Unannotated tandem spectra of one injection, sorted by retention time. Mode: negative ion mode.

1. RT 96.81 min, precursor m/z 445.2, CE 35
HIGH: 271.3	381.1. MID: 201.0	337.3	349.2	353.4	357.2	387.3	388.3	389.4	390.2	399.7	409.3	417.1	426.8	427.5. LOW: 317.3	425.2.

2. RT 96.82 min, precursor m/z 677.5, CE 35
HIGH: 271.3	430.9	536.9	635.6	661.3	662.4. MID: 407.3	565.4	594.0	599.9	603.6	625.8	643.7	644.4	649.0	652.4	659.2	660.7.

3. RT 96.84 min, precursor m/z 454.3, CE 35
HIGH: 408.4. MID: 407.3. LOW: 200.9	391.6	435.6	436.3.

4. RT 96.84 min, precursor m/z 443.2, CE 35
HIGH: 271.3	381.1	388.5	389.5	427.0. MID: 277.4	331.2	337.4	345.2	349.1	353.4	357.6	399.4	401.4	407.2	409.2. LOW: 257.4	417.8.

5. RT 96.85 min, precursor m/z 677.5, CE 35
HIGH: 271.2	661.0	671.1. MID: 317.3	323.4	379.3	427.0	528.6	589.3	607.3	615.1	617.0	619.2	633.5	641.6	643.6	651.5	661.7.

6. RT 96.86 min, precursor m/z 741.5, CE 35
HIGH: 505.3. MID: 277.3	483.4	488.5	697.7	722.9	723.8. LOW: 250.1	253.3	413.3	445.3	479.6	491.1	583.1	657.1	677.9	732.6	741.4.

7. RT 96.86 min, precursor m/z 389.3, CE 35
HIGH: 371.3. MID: 372.4	373.4. LOW: 353.3	374.4.

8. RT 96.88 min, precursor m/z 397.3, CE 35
HIGH: 325.6	343.4	379.1	379.9. MID: 251.2	257.6	307.1	337.4	353.1	355.2	361.2. LOW: 310.1	331.0	335.5	339.4	351.2	359.3	391.1.

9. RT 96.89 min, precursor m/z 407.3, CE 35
HIGH: 389.4. LOW: 329.3	343.4	361.0.

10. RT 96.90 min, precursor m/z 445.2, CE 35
HIGH: 271.3	381.1	427.2. MID: 349.0	353.2	388.6	389.6	390.5	399.3	401.4	403.2	409.4	416.7	426.1. LOW: 324.6	331.4	337.3	370.3.

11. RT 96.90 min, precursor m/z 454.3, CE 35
HIGH: 408.5. MID: 407.6. LOW: 200.9	410.9	435.6	436.4	437.1.

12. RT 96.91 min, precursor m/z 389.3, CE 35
HIGH: 371.3. MID: 372.4	373.3. LOW: 343.1	374.3.

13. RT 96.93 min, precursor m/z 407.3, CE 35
HIGH: 389.4. MID: 343.3. LOW: 329.4	361.1.

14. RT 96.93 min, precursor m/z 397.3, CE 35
HIGH: 325.3	343.3	353.1	379.1. MID: 353.9	361.2	367.1	374.9	379.9. LOW: 219.0	243.1	269.1	333.5	335.4	338.9	359.3	377.5	378.1.

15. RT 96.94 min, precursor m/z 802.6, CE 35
HIGH: 742.4. MID: 756.7	759.9. LOW: 330.2	343.1	405.5	470.3	539.6	541.0	547.0	696.7	723.6	727.9	730.1	736.9	758.9	764.2	770.8.

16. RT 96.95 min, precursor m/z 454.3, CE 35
HIGH: 408.4. MID: 407.4	436.1. LOW: 391.7	393.3	416.0	435.0.

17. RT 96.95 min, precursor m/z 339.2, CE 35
HIGH: 183.1	271.3	285.1	321.3	323.3. MID: 293.0	295.1. LOW: 170.1	197.0	245.3	251.3	277.1	281.8	287.3	296.1	303.4	311.4	322.2.

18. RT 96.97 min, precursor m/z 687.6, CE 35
HIGH: 641.7. LOW: 362.2	411.4	573.3	616.0	642.4	643.8	668.7	669.4	671.2	672.4.

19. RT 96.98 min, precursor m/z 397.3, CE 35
HIGH: 325.3	343.4	379.0	380.0. MID: 221.4	351.1	353.0	353.7	355.2	361.1	361.8	377.4. LOW: 180.9	327.2	331.3	334.3	335.6	367.8.

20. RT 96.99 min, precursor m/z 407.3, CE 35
HIGH: 389.3. LOW: 329.3	343.3.

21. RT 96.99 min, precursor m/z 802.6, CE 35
HIGH: 742.6. MID: 714.6	756.4. LOW: 255.2	470.2	472.5	633.1	728.4	759.8	764.8	766.6	779.7	784.2	798.4.

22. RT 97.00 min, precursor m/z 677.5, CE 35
HIGH: 271.4	410.8	619.7	633.5	634.2	639.8	644.2	661.3. MID: 273.0	461.4	578.4	589.3	598.8	602.8	617.2	635.2	636.2	663.6.

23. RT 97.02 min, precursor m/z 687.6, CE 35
HIGH: 641.7. LOW: 339.2	411.2	556.7	559.5	622.0	642.4	651.8	652.9	669.2	670.5	672.3	679.6.

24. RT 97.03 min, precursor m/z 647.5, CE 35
HIGH: 563.1	573.9	593.5	600.9	601.8	603.5	629.2	629.9	647.4. MID: 271.0	339.4	347.4	481.3	578.8	605.3	611.4	612.3	631.2.

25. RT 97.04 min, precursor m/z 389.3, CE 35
HIGH: 371.3. MID: 372.3	373.4. LOW: 355.3	374.5.

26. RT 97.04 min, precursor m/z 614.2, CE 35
HIGH: 296.9	360.4	363.3	426.1	448.4	524.9	546.2	551.5	577.2	595.5	597.5	606.5	613.8. MID: 236.4	327.4	379.3	427.4	568.2.

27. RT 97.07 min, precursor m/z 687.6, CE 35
HIGH: 641.7. LOW: 411.1	553.2	642.6	651.3	669.2	670.1	671.6	687.6.

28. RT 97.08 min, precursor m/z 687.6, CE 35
HIGH: 641.8	642.7. MID: 434.2	606.0	670.4	673.3. LOW: 231.7	253.3	255.2	276.0	534.4	562.4	581.0	603.9	620.0	644.4	671.1	672.4.

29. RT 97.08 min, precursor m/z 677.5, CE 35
HIGH: 407.4	466.2	504.3	620.7	632.4	660.1	661.0	663.6. MID: 209.9	347.9	424.8	596.9	599.8	602.1	634.1	634.7	636.1	662.0.

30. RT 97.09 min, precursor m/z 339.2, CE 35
HIGH: 183.0	271.2	321.3. MID: 183.9	285.0	295.6	323.4. LOW: 153.0	197.1	245.2	267.6	283.3	294.9	303.3	311.3	313.2	321.9	339.3.

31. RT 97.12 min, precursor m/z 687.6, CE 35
HIGH: 641.8	642.8. MID: 581.1	670.7. LOW: 195.0	412.4	437.8	465.1	561.5	620.2	644.1	659.6	669.2	671.6	672.4	673.4.

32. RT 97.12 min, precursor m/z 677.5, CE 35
HIGH: 347.9	550.3	623.7	624.7	632.3	633.1	634.5	654.9	660.4	661.3. MID: 280.5	408.6	435.8	472.4	498.4	536.6	589.9	640.5.

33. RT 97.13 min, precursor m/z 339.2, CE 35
HIGH: 271.2	321.3. MID: 183.0	285.2	295.2	323.2. LOW: 116.1	183.8	225.1	233.3	245.4	253.3	267.2	275.4	277.1	311.4	322.2	339.4.

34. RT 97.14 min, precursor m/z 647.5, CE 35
HIGH: 421.1	435.1	565.2	593.6	597.7	601.3	603.2	609.5	629.0	630.2	647.4. MID: 341.1	399.3	581.4	586.5	587.5	611.1	617.6.

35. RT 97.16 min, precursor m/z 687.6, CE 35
HIGH: 642.8. MID: 581.2	624.1	641.9	670.5	687.8. LOW: 406.7	412.3	459.4	530.5	597.3	637.8	641.1	645.8	671.9	673.4	679.1	679.7.

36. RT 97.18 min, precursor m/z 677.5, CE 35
HIGH: 304.9	316.1	410.3	430.8	467.7	482.9	564.6	582.2	594.1	598.6	610.6	618.0	619.5	632.3	634.6	635.4	642.2	660.3.

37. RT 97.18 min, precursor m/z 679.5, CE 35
HIGH: 271.2	410.8	605.5	633.0	660.9	661.7	679.6. MID: 453.5	481.7	520.5	575.0	577.0	607.1	617.7	625.3	637.3	641.8	670.9.

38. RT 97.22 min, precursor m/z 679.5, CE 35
HIGH: 271.3	633.1	661.0. MID: 348.1	359.4	426.9	435.1	600.5	625.7	633.8	641.3	643.6	651.8	679.8. LOW: 534.5	614.7	635.6	670.0.

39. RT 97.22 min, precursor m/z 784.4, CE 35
HIGH: 454.2	455.4	749.7. MID: 739.4	749.0	767.1. LOW: 439.3	440.1	546.6	674.9	686.4	726.8	731.4	741.9	743.8	747.6	768.4	775.7.

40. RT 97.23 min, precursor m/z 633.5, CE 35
HIGH: 597.4	616.3. MID: 587.0	615.1. LOW: 248.5	269.0	334.5	345.2	363.1	369.2	377.8	449.0	501.1	559.5	565.3	566.0	579.3	606.2.

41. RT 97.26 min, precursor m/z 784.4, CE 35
HIGH: 454.2	455.3	749.6. MID: 740.9	748.6	767.6. LOW: 319.3	392.0	437.0	439.4	440.2	543.4	710.8	731.0	740.0	766.7	768.4	784.8.

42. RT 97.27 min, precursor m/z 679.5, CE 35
HIGH: 271.3	633.3	635.7	661.3. MID: 413.0	415.6	477.9	484.5	536.9	564.9	605.9	607.2	614.9	633.9	642.8	662.2	670.2	679.7.

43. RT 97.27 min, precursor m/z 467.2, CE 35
HIGH: 449.3	450.3. LOW: 403.4	421.4	431.5	451.3.

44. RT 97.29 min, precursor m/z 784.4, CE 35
HIGH: 454.2	455.3	749.7. MID: 657.8	748.5	767.0	768.2. LOW: 313.1	389.7	439.3	440.3	519.8	560.9	644.3	711.3	727.7	741.7	762.7.

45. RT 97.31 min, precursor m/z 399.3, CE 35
HIGH: 363.8	381.3	382.0. MID: 343.5	355.4. LOW: 153.2	187.1	241.1	251.3	313.4	315.5	325.4	327.5	329.1	345.5	347.0	356.2	379.1.

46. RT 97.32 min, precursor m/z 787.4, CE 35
HIGH: 455.6	456.3	457.3. MID: 442.4	454.1	743.9	749.6	750.6	751.7	769.0	778.9. LOW: 437.8	465.1	567.5	691.2	716.3	741.6	770.0.

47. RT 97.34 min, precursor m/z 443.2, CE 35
HIGH: 353.2	387.4	389.5	407.3	424.7	425.4. MID: 259.4	273.1	293.1	297.3	339.4	355.2	371.2	397.4	398.6	399.6	426.2	427.4.

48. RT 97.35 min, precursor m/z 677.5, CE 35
HIGH: 327.4	448.1	459.2	493.7	545.3	589.6	605.5	609.6	619.4	631.1	633.2	634.0	634.8	640.9	641.9	659.5	660.2	677.8.

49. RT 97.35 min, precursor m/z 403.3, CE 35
HIGH: 287.3	339.3	384.9	385.5	387.4. MID: 151.0	153.0	289.0	330.0	345.5	357.2	359.2	366.5	367.2	386.7	402.9. LOW: 311.4	370.9.

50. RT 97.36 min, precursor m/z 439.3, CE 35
HIGH: 352.5	367.2	375.7	401.2	403.2	420.8	421.4. MID: 291.5	332.3	349.1	353.9	379.7	385.2	392.6	394.3	395.2	396.0	430.9.

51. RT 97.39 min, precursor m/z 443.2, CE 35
HIGH: 353.4	387.4	389.4	399.3	424.4	425.1. MID: 261.2	277.5	311.1	335.4	348.5	349.6	375.2	380.9	396.5	398.1	407.4	423.3.

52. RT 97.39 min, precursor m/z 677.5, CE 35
HIGH: 659.2	660.2. MID: 207.5	271.1	376.0	424.2	435.2	495.6	512.9	537.3	593.2	597.1	605.5	613.3	631.3	641.3	668.3	677.3.

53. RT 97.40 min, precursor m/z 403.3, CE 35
HIGH: 339.4	357.4	359.2	384.4	385.4	387.5. MID: 149.0	152.9	246.9	345.2	365.3	367.1	367.8	371.2	383.6. LOW: 255.0	353.3	360.2.

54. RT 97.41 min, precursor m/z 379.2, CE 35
HIGH: 335.3	361.2. MID: 235.5	293.2	299.3	305.5	311.5	316.5	321.1	324.8	336.2	343.5	359.2	362.1	379.0. LOW: 151.1	254.7	333.5.

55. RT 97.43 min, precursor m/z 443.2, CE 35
HIGH: 293.0	335.5	353.4	387.4	388.8	389.4	397.2	407.4	425.3. MID: 213.3	269.2	283.3	297.3	337.3	374.2	381.4	396.3	398.7.

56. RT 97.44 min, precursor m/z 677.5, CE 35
HIGH: 271.4	330.9	368.3	405.0	423.5	551.4	593.2	601.5	605.4	610.4	612.9	615.2	623.5	630.9	633.3	659.2	660.0	661.4.

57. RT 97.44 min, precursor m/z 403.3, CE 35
HIGH: 339.4	359.9	367.1	384.7	385.4	387.4. MID: 150.9	261.1	277.1	307.0	311.4	343.2	358.8	381.0	386.3	398.5. LOW: 305.1	371.5.

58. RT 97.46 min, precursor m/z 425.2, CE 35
HIGH: 332.8	337.1	352.0	353.5	371.3	379.3	381.5	407.3. MID: 259.2	309.3	321.6	328.6	335.2	380.3	389.3	404.9	408.3	409.6.

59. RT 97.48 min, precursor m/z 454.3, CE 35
HIGH: 408.4. MID: 407.5	436.2. LOW: 409.2	411.0	418.2	435.5.

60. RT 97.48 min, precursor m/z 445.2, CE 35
HIGH: 271.3	349.1	381.1	388.5	389.5	427.4. MID: 327.5	336.4	337.4	339.1	353.3	355.3	391.5	398.9	401.5	407.7	409.4	426.5.

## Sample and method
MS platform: LTQ-FT (Thermo Fisher Scientific)
Sample: blank injection
Project: LC-MS analysis of parsley
Accession: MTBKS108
